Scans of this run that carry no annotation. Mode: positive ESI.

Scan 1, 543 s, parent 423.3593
masses = np.array([110.107, 115.129, 121.065, 151.103, 158.965, 165.126, 191.176, 195.134, 203.049, 214.168, 218.200, 226.173, 281.113, 297.250, 313.259, 340.353, 386.098, 390.107, 400.009, 403.279, 408.419, 421.205])
heights = np.array([59, 57, 53, 65, 59, 57, 52, 58, 53, 53, 66, 52, 62, 53, 63, 100, 53, 62, 77, 65, 58, 67])

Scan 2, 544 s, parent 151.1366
masses = np.array([92.954, 93.058, 105.057, 107.075, 119.076, 120.081, 121.094, 126.033, 134.097, 134.910, 134.976, 135.103, 136.104, 137.115, 141.882, 149.111])
heights = np.array([11, 9, 7, 6, 6, 10, 7, 6, 24, 8, 6, 100, 13, 7, 9, 9])

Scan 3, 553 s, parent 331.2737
masses = np.array([136.111, 171.876, 237.128, 246.011, 265.958, 286.218, 308.898, 311.224, 314.279, 329.087, 329.145, 329.209, 329.242])
heights = np.array([52, 53, 56, 68, 44, 44, 54, 56, 49, 63, 100, 75, 61])

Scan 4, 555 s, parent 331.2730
masses = np.array([135.001, 189.006, 189.085, 208.111, 214.921, 233.095, 236.981, 248.167, 252.869, 265.828, 265.958, 270.957, 285.108, 288.907, 293.246, 313.197, 318.278, 322.210, 329.085, 329.120, 329.166, 329.243])
heights = np.array([50, 49, 40, 39, 44, 50, 45, 37, 42, 34, 45, 42, 35, 48, 86, 40, 47, 51, 38, 44, 76, 100])

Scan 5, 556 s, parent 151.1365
masses = np.array([106.063, 115.052, 119.072, 120.019, 120.079, 121.087, 122.059, 134.095, 135.104, 135.128, 136.107, 137.108, 147.977])
heights = np.array([9, 10, 9, 14, 43, 12, 10, 21, 100, 10, 18, 10, 13])

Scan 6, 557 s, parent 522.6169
masses = np.array([185.135, 196.139, 211.090, 236.155, 265.164, 265.958, 285.132, 303.266, 309.195, 311.197, 329.213, 388.853, 403.300, 407.226, 430.294, 440.300, 453.298, 477.748, 480.283, 492.797, 519.844, 520.580])
heights = np.array([55, 52, 57, 64, 63, 55, 51, 57, 61, 63, 52, 64, 52, 53, 53, 51, 53, 55, 52, 58, 57, 100])

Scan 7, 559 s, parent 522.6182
masses = np.array([178.117, 184.883, 184.984, 185.135, 195.120, 270.319, 270.858, 285.088, 288.929, 303.275, 313.271, 320.877, 345.891, 388.854, 441.305, 455.138, 455.275, 471.725, 503.314, 514.162, 518.843, 520.333])
heights = np.array([66, 66, 64, 78, 70, 73, 66, 66, 67, 67, 67, 66, 82, 100, 66, 72, 81, 100, 73, 69, 66, 75])

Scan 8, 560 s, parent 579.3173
masses = np.array([98.071, 155.018, 177.117, 226.943, 255.229, 268.972, 273.106, 278.148, 336.263, 379.922, 404.128, 451.202, 462.204, 464.226, 477.239, 513.048, 522.276, 541.848, 561.287, 562.287, 563.296, 576.459])
heights = np.array([40, 33, 44, 36, 37, 43, 37, 34, 34, 40, 33, 32, 32, 32, 35, 32, 33, 41, 64, 100, 43, 33])

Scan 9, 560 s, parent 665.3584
masses = np.array([215.154, 293.191, 311.291, 387.104, 430.903, 434.239, 461.235, 461.357, 473.229, 514.218, 561.281, 562.287, 576.310, 589.277, 590.279, 591.292, 592.293, 601.280, 648.312, 662.555, 663.441, 663.587])
heights = np.array([16, 16, 25, 17, 16, 24, 15, 16, 15, 15, 100, 25, 18, 99, 48, 51, 22, 40, 17, 22, 20, 23])

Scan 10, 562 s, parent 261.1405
masses = np.array([131.085, 217.146, 219.095, 229.162, 231.111, 241.138, 243.877, 247.170, 259.079, 259.117, 259.152, 259.286])
heights = np.array([41, 46, 36, 55, 47, 38, 44, 36, 74, 100, 78, 34])

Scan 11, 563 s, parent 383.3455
masses = np.array([143.083, 157.100, 159.116, 171.117, 183.114, 185.131, 199.147, 201.125, 209.128, 211.147, 225.162, 229.155, 231.173, 239.176, 252.190, 257.188, 286.259, 323.279, 365.319, 366.323, 367.323, 381.297])
heights = np.array([13, 25, 25, 14, 11, 17, 16, 11, 10, 21, 12, 11, 13, 11, 12, 11, 12, 17, 100, 17, 15, 21])

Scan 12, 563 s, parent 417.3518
masses = np.array([95.084, 123.079, 125.136, 133.068, 147.118, 165.096, 165.168, 173.096, 177.088, 187.141, 191.101, 196.998, 199.154, 203.182, 212.119, 297.222, 357.315, 381.319, 399.324, 400.334, 414.267, 415.428])
heights = np.array([33, 36, 23, 20, 33, 20, 23, 23, 26, 23, 21, 22, 20, 20, 21, 23, 20, 48, 100, 21, 20, 21])

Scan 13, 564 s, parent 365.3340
masses = np.array([95.083, 141.068, 142.078, 149.029, 157.100, 157.161, 158.102, 158.969, 159.114, 179.181, 187.152, 211.144, 213.168, 226.943, 226.976, 255.047, 272.248, 314.190, 330.112, 363.167, 363.247, 363.321])
heights = np.array([16, 28, 14, 13, 100, 13, 48, 16, 42, 12, 11, 11, 14, 11, 13, 12, 13, 15, 10, 21, 22, 18])

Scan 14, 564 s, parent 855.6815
masses = np.array([131.067, 204.005, 262.919, 270.982, 301.214, 367.263, 371.873, 386.380, 419.301, 421.299, 439.318, 440.321, 442.297, 457.323, 467.313, 467.540, 468.346, 495.571, 498.898, 611.009, 853.219, 853.452])
heights = np.array([8, 7, 7, 7, 7, 7, 7, 7, 9, 8, 100, 27, 7, 13, 7, 6, 8, 8, 7, 11, 8, 10])

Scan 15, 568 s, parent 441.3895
masses = np.array([108.087, 109.066, 124.126, 135.113, 163.145, 177.128, 177.167, 181.155, 185.132, 189.162, 191.176, 200.150, 208.108, 233.188, 287.238, 290.251, 301.247, 306.924, 317.164, 406.357, 408.110, 438.256])
heights = np.array([55, 54, 55, 93, 91, 53, 95, 64, 57, 75, 62, 56, 64, 55, 100, 59, 63, 64, 56, 54, 54, 54])

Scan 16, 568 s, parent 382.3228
masses = np.array([107.967, 158.106, 162.043, 175.959, 219.021, 219.207, 271.232, 335.227, 360.061, 365.321, 367.324])
heights = np.array([65, 100, 93, 87, 81, 85, 72, 67, 65, 65, 65])

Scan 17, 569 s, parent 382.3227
masses = np.array([122.097, 135.114, 137.095, 142.079, 159.118, 163.005, 178.981, 184.889, 199.149, 205.196, 207.219, 252.025, 273.254, 275.922, 289.327, 315.112, 343.224, 354.247, 356.205, 365.317, 380.244, 380.325])
heights = np.array([55, 54, 60, 49, 63, 59, 43, 57, 44, 51, 61, 53, 44, 51, 60, 47, 55, 43, 54, 47, 52, 100])

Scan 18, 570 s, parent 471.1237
masses = np.array([75.081, 116.052, 126.129, 126.973, 128.141, 172.115, 173.123, 265.967, 268.025, 270.024, 286.033, 290.025, 305.886, 322.731, 336.925, 426.376, 429.229, 462.508, 469.204, 469.290, 469.369, 469.407])
heights = np.array([11, 63, 12, 12, 12, 100, 18, 14, 20, 13, 22, 11, 11, 12, 14, 13, 18, 11, 13, 28, 24, 17])

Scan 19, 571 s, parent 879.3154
masses = np.array([116.050, 172.115, 226.953, 286.036, 288.033, 471.104, 472.106, 473.103, 474.108, 475.098])
heights = np.array([9, 9, 5, 4, 4, 100, 24, 55, 11, 12])

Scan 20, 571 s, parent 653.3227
masses = np.array([242.927, 243.219, 317.923, 433.250, 465.226, 478.221, 502.229, 503.249, 522.298, 549.284, 550.280, 551.261, 565.268, 566.280, 567.296, 576.256, 594.279, 620.406, 620.919, 635.277, 636.276, 651.410])
heights = np.array([49, 43, 46, 46, 65, 59, 51, 54, 47, 100, 91, 46, 76, 68, 54, 74, 50, 95, 55, 79, 60, 63])

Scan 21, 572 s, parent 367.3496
masses = np.array([105.071, 125.134, 131.083, 133.100, 134.105, 137.129, 145.104, 147.111, 158.960, 159.117, 160.116, 161.129, 167.180, 187.024, 193.193, 241.203, 247.238, 255.211, 261.257, 271.238, 300.967, 350.272])
heights = np.array([78, 34, 49, 36, 34, 47, 100, 32, 31, 91, 36, 33, 33, 34, 42, 31, 33, 66, 66, 33, 34, 34])

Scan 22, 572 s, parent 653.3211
masses = np.array([208.102, 407.225, 421.233, 451.278, 465.228, 466.234, 491.198, 492.196, 503.244, 549.285, 551.284, 566.278, 575.250, 593.280, 594.274, 609.305, 620.406, 620.900, 621.397, 635.100, 635.272, 651.394])
heights = np.array([44, 82, 64, 46, 100, 75, 48, 63, 67, 94, 46, 85, 70, 62, 97, 63, 60, 70, 44, 47, 84, 46])

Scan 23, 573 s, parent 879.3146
masses = np.array([128.968, 172.115, 173.117, 186.130, 218.995, 226.954, 268.019, 285.097, 301.223, 389.303, 417.774, 447.069, 455.269, 457.305, 471.105, 472.110, 473.102, 474.107, 475.100, 509.618, 518.892, 537.922])
heights = np.array([8, 42, 10, 6, 7, 13, 8, 8, 6, 6, 7, 6, 6, 6, 100, 18, 41, 24, 14, 7, 6, 6])

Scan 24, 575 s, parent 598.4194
masses = np.array([180.983, 221.144, 226.951, 298.170, 305.152, 308.900, 331.230, 357.023, 388.365, 437.231, 481.437, 530.282, 532.181, 545.081, 580.474, 595.307, 595.379, 595.527, 595.918, 596.302, 596.396, 596.914])
heights = np.array([20, 18, 74, 17, 20, 16, 15, 16, 16, 18, 17, 15, 16, 15, 15, 16, 100, 16, 28, 18, 71, 16])

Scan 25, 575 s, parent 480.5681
masses = np.array([149.021, 163.114, 235.127, 242.285, 243.936, 275.165, 281.129, 304.971, 333.945, 429.373, 443.260, 465.358, 478.352])
heights = np.array([74, 100, 89, 96, 87, 85, 87, 81, 89, 85, 87, 91, 47])

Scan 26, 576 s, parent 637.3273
masses = np.array([226.951, 362.922, 421.234, 430.914, 473.229, 487.247, 498.905, 504.249, 513.225, 545.252, 546.258, 559.272, 560.271, 564.277, 573.243, 587.265, 619.289, 620.293, 621.300, 633.447, 634.422, 635.512])
heights = np.array([70, 53, 26, 46, 45, 32, 24, 28, 28, 100, 46, 77, 40, 32, 49, 40, 78, 76, 29, 26, 27, 26])

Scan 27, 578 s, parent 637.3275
masses = np.array([226.956, 362.922, 430.914, 459.213, 460.234, 473.231, 504.249, 531.241, 545.255, 546.256, 547.263, 549.283, 559.270, 560.274, 564.269, 573.246, 574.254, 587.260, 588.264, 619.290, 620.298, 621.293])
heights = np.array([14, 11, 12, 12, 12, 16, 14, 15, 100, 40, 18, 15, 57, 20, 17, 40, 13, 18, 12, 87, 33, 11])

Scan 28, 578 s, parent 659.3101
masses = np.array([135.006, 279.224, 347.232, 357.159, 381.055, 391.202, 393.196, 456.222, 456.850, 485.273, 497.335, 540.209, 585.247, 586.253, 587.268, 588.263, 595.229, 613.234, 627.265, 641.275, 642.281, 657.360])
heights = np.array([42, 31, 30, 29, 34, 28, 29, 30, 37, 33, 35, 52, 76, 100, 58, 29, 29, 42, 43, 81, 30, 69])

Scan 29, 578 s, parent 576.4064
masses = np.array([125.134, 144.073, 173.148, 193.098, 201.116, 208.912, 241.138, 247.198, 250.183, 303.084, 324.880, 372.161, 470.347, 482.172, 515.534, 527.454, 540.361, 556.373, 561.275, 565.397, 573.391, 573.892])
heights = np.array([89, 70, 79, 60, 71, 68, 86, 63, 62, 62, 68, 75, 65, 63, 76, 65, 75, 60, 65, 70, 100, 63])

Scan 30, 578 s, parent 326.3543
masses = np.array([102.093, 137.129, 158.153, 172.167, 180.178, 193.146, 223.196, 226.125, 256.264, 257.262, 265.296, 268.283, 284.288, 285.285, 286.281, 292.932, 293.219, 302.183, 303.291, 314.878, 323.650, 324.242])
heights = np.array([30, 33, 35, 31, 25, 24, 27, 35, 100, 46, 22, 36, 23, 22, 23, 22, 22, 35, 24, 29, 34, 28])

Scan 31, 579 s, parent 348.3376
masses = np.array([260.225, 334.131, 346.165])
heights = np.array([93, 100, 93])

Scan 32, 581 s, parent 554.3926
masses = np.array([177.110, 226.952, 227.138, 277.181, 282.308, 288.934, 301.209, 309.243, 320.183, 320.686, 403.175, 409.401, 510.304, 516.230, 517.488, 543.372, 543.883, 551.353, 551.825, 551.890, 552.360, 552.888])
heights = np.array([15, 27, 15, 15, 15, 18, 15, 16, 20, 18, 15, 15, 16, 15, 17, 25, 30, 100, 20, 63, 67, 16])

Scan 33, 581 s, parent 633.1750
masses = np.array([158.966, 215.180, 226.950, 229.083, 233.185, 263.122, 288.927, 291.239, 294.928, 311.273, 337.233, 362.926, 379.336, 430.908, 498.900, 522.261, 545.295, 559.283, 566.345, 573.452, 617.422, 619.294])
heights = np.array([23, 21, 34, 20, 22, 19, 26, 19, 19, 23, 19, 100, 19, 34, 30, 21, 22, 24, 21, 20, 20, 21])

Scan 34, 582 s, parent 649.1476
masses = np.array([121.111, 129.986, 135.003, 170.056, 177.127, 190.123, 226.954, 242.924, 259.131, 306.899, 316.289, 364.154, 375.215, 375.948, 430.920, 442.869, 568.378, 601.566, 617.401, 645.335, 645.432, 646.368])
heights = np.array([58, 51, 51, 57, 50, 68, 75, 54, 100, 55, 58, 53, 54, 66, 50, 55, 50, 78, 53, 55, 57, 55])

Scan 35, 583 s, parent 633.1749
masses = np.array([158.963, 216.920, 223.059, 225.091, 226.951, 282.047, 329.246, 349.270, 362.927, 372.103, 373.104, 376.114, 430.910, 431.098, 447.127, 506.398, 533.432, 559.362, 598.397, 598.880, 617.435, 629.450])
heights = np.array([41, 30, 65, 31, 77, 28, 37, 27, 64, 35, 53, 27, 100, 32, 48, 29, 39, 27, 49, 30, 28, 27])

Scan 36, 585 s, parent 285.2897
masses = np.array([82.889, 93.071, 95.084, 112.117, 117.094, 121.100, 125.093, 127.150, 135.118, 139.104, 159.134, 173.158, 185.154, 191.101, 191.178, 196.060, 199.202, 209.119, 215.209, 216.935, 243.888, 244.157])
heights = np.array([42, 40, 45, 49, 45, 37, 38, 44, 44, 42, 43, 100, 38, 37, 48, 41, 49, 41, 38, 38, 44, 39])

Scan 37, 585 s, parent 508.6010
masses = np.array([172.118, 173.080, 198.133, 210.113, 226.961, 254.142, 287.191, 288.917, 291.211, 351.271, 361.269, 366.192, 382.793, 431.523, 437.235, 440.182, 441.316, 477.786, 492.548, 497.880, 505.283, 506.568])
heights = np.array([70, 59, 69, 55, 65, 85, 68, 76, 58, 68, 64, 65, 57, 62, 61, 55, 100, 78, 61, 72, 68, 59])

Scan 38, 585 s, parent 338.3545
masses = np.array([111.131, 123.119, 156.137, 159.043, 177.162, 246.142, 256.261, 257.262, 269.876, 335.208, 336.222, 336.262])
heights = np.array([32, 24, 20, 28, 20, 27, 100, 98, 27, 26, 22, 26])

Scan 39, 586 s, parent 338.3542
masses = np.array([83.961, 102.090, 109.101, 119.072, 130.125, 131.071, 135.002, 189.137, 200.203, 238.248, 247.082, 250.926, 256.262, 257.095, 257.266, 257.318, 263.273, 276.236, 290.879, 318.878, 330.745, 336.236])
heights = np.array([8, 9, 11, 8, 8, 11, 9, 8, 8, 15, 9, 9, 100, 9, 7, 11, 9, 8, 10, 8, 13, 10])

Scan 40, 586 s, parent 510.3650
masses = np.array([107.080, 195.097, 210.116, 249.972, 256.301, 276.156, 279.151, 304.978, 329.187, 373.710, 444.229, 463.299, 464.332, 476.286, 494.782, 499.396, 506.384, 507.331, 507.442, 507.804, 508.338, 508.579])
heights = np.array([4, 4, 4, 5, 8, 6, 4, 4, 4, 4, 4, 7, 4, 5, 5, 4, 4, 11, 4, 7, 6, 100])

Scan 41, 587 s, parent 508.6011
masses = np.array([144.076, 177.114, 205.141, 210.113, 224.095, 226.946, 228.228, 238.122, 240.267, 270.318, 279.157, 281.143, 306.895, 329.194, 336.795, 347.176, 371.167, 374.214, 436.216, 471.141, 505.339, 506.523])
heights = np.array([51, 58, 49, 66, 51, 52, 49, 65, 52, 53, 52, 56, 82, 54, 56, 51, 53, 54, 58, 58, 100, 72])

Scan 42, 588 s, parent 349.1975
masses = np.array([129.982, 133.104, 160.132, 193.918, 218.172, 219.183, 231.020, 284.150, 305.239, 347.130, 347.167, 347.695])
heights = np.array([47, 65, 100, 54, 55, 62, 51, 73, 45, 51, 97, 53])

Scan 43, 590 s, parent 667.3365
masses = np.array([149.072, 214.119, 283.263, 311.289, 366.760, 422.249, 451.216, 465.224, 475.245, 503.197, 503.244, 504.247, 549.291, 550.281, 551.268, 565.275, 566.283, 567.298, 575.263, 593.277, 665.350, 665.478])
heights = np.array([31, 27, 28, 39, 32, 33, 59, 72, 36, 25, 89, 35, 44, 60, 42, 28, 100, 31, 62, 30, 27, 38])

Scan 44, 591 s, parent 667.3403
masses = np.array([311.296, 313.278, 355.289, 422.238, 451.213, 465.225, 466.224, 467.236, 503.241, 517.249, 521.290, 549.283, 551.260, 566.292, 567.286, 568.292, 593.268, 593.316, 594.319, 649.297, 650.305, 664.447])
heights = np.array([43, 59, 41, 52, 45, 64, 58, 52, 66, 41, 49, 57, 74, 56, 41, 57, 62, 100, 89, 99, 67, 45])

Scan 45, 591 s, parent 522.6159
masses = np.array([114.058, 135.123, 151.040, 203.109, 225.041, 232.129, 270.310, 317.905, 320.860, 335.125, 388.857, 390.290, 467.783, 481.311, 485.802, 488.834, 489.489, 491.336, 503.300, 519.319, 519.380, 520.363])
heights = np.array([51, 54, 51, 58, 51, 59, 45, 86, 65, 53, 68, 56, 53, 54, 74, 83, 45, 48, 45, 100, 51, 48])

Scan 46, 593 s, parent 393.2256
masses = np.array([150.024, 167.031, 240.184, 241.046, 305.163, 320.131, 379.337, 390.188, 390.298, 391.182, 391.286])
heights = np.array([58, 100, 63, 46, 48, 50, 60, 43, 49, 54, 44])

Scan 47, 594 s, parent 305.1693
masses = np.array([195.142, 212.239, 269.070, 293.202, 301.233, 303.119, 303.143, 303.174, 303.204])
heights = np.array([45, 44, 49, 49, 40, 39, 100, 33, 32])

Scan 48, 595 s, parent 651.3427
masses = np.array([226.950, 308.894, 384.181, 407.216, 422.244, 423.370, 461.222, 503.236, 514.234, 549.284, 550.284, 559.269, 560.271, 561.283, 563.513, 576.270, 577.279, 578.281, 579.288, 587.267, 633.308, 635.308])
heights = np.array([16, 11, 12, 16, 16, 13, 15, 32, 12, 18, 13, 100, 42, 25, 12, 11, 13, 17, 25, 18, 45, 21])

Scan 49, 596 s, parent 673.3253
masses = np.array([172.110, 226.961, 257.095, 300.067, 329.184, 331.220, 357.148, 467.322, 482.212, 505.293, 527.226, 535.221, 557.280, 560.272, 575.428, 599.260, 600.276, 601.269, 609.751, 609.889, 628.258, 670.470])
heights = np.array([42, 46, 47, 42, 48, 47, 50, 42, 43, 51, 62, 45, 56, 43, 59, 84, 100, 49, 43, 42, 43, 46])

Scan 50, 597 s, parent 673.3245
masses = np.array([121.065, 158.988, 311.294, 313.901, 472.903, 485.206, 537.219, 538.232, 539.220, 543.416, 561.282, 583.270, 584.268, 599.262, 600.266, 601.272, 610.254, 627.260, 628.257, 633.314, 655.283, 657.318])
heights = np.array([26, 21, 30, 21, 24, 24, 31, 39, 21, 23, 26, 31, 29, 100, 41, 59, 25, 54, 22, 33, 61, 26])

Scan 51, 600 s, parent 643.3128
masses = np.array([111.041, 128.023, 158.960, 184.889, 226.951, 247.759, 255.235, 283.264, 284.272, 299.092, 311.293, 373.233, 442.306, 447.906, 477.839, 514.257, 535.373, 539.243, 640.408, 640.580, 641.335, 641.586])
heights = np.array([37, 37, 42, 40, 40, 38, 37, 37, 64, 39, 52, 55, 39, 41, 45, 38, 39, 43, 100, 43, 65, 50])

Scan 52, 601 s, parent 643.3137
masses = np.array([107.084, 183.121, 184.891, 221.120, 240.116, 243.938, 256.961, 281.183, 284.269, 326.823, 447.212, 450.982, 471.089, 503.277, 515.896, 539.246, 540.239, 607.360, 618.420, 639.408, 640.405, 641.431])
heights = np.array([32, 29, 31, 31, 37, 30, 29, 33, 56, 29, 28, 29, 30, 28, 30, 65, 44, 34, 31, 87, 100, 62])

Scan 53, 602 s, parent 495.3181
masses = np.array([149.053, 149.090, 167.111, 199.099, 203.909, 210.070, 220.946, 226.950, 226.995, 237.165, 357.156, 359.238, 360.326, 375.397, 408.806, 437.238, 448.105, 459.236, 474.808, 477.248, 489.802, 492.334])
heights = np.array([34, 38, 38, 34, 35, 45, 35, 100, 32, 32, 37, 35, 46, 33, 38, 35, 36, 32, 31, 34, 35, 34])

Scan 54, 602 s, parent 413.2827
masses = np.array([145.098, 157.099, 167.101, 175.034, 177.119, 237.150, 271.205, 287.188, 289.232, 300.140, 301.143, 312.236, 315.155, 338.342, 343.259, 371.153, 410.756, 411.208, 411.331, 411.363, 411.472])
heights = np.array([46, 63, 55, 49, 77, 67, 49, 51, 63, 51, 53, 49, 49, 65, 100, 46, 51, 47, 32, 88, 49])

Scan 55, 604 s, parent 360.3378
masses = np.array([90.977, 120.082, 158.963, 226.955, 228.120, 257.096, 260.142, 281.087, 283.206, 293.741, 315.126, 344.202])
heights = np.array([31, 33, 48, 100, 30, 30, 35, 23, 26, 27, 31, 31])

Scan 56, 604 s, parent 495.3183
masses = np.array([90.975, 97.060, 155.058, 196.995, 225.008, 226.951, 232.979, 235.135, 271.065, 360.326, 373.684, 409.180, 415.261, 435.241, 450.362, 453.340, 457.366, 463.776, 477.361, 493.321, 493.390, 493.757])
heights = np.array([25, 27, 27, 25, 29, 100, 25, 23, 26, 45, 25, 23, 24, 25, 30, 26, 28, 37, 23, 39, 37, 31])

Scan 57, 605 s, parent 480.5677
masses = np.array([184.054, 225.130, 227.015, 256.289, 270.308, 315.299, 357.099, 368.901, 394.271, 407.266, 411.223, 411.737, 413.259, 426.257, 426.430, 439.390, 441.295, 446.804, 462.307, 477.287, 477.783, 478.284])
heights = np.array([50, 56, 49, 45, 46, 48, 53, 45, 74, 52, 50, 50, 46, 52, 47, 46, 100, 47, 46, 48, 45, 50])

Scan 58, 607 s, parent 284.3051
masses = np.array([95.084, 115.112, 141.089, 147.111, 158.965, 159.113, 167.070, 187.095, 203.021, 215.055, 218.924, 224.113, 227.168, 242.153, 243.890, 250.171, 259.170, 260.184, 265.183, 266.253, 266.289, 282.281])
heights = np.array([100, 62, 67, 64, 62, 64, 72, 66, 72, 64, 79, 62, 74, 69, 74, 95, 77, 84, 62, 69, 71, 64])

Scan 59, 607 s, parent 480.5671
masses = np.array([108.079, 140.961, 183.172, 202.933, 207.058, 226.258, 228.269, 305.173, 337.128, 356.152, 391.211, 394.326, 395.382, 413.279, 438.289, 441.303, 443.274, 445.333, 448.261, 477.152, 477.287, 478.235])
heights = np.array([56, 56, 53, 57, 50, 71, 100, 60, 67, 61, 67, 87, 57, 64, 51, 94, 60, 51, 56, 77, 53, 54])

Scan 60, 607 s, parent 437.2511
masses = np.array([132.055, 185.011, 188.959, 199.025, 199.152, 227.057, 284.265, 317.866, 320.855, 333.350, 360.167, 371.172, 392.408, 398.248, 434.287, 434.346, 434.763, 435.203, 435.241, 435.292, 435.348])
heights = np.array([17, 20, 18, 18, 16, 16, 16, 17, 12, 20, 22, 28, 21, 23, 100, 12, 30, 17, 13, 18, 20])

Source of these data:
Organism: Cyanobacteria
Acquired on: maXis
Preparation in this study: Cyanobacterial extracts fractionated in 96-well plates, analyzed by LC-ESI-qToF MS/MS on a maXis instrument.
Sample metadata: method: LC-ESI-qToF MS/MS, maXis
Data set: Cyanobacteria
Accession: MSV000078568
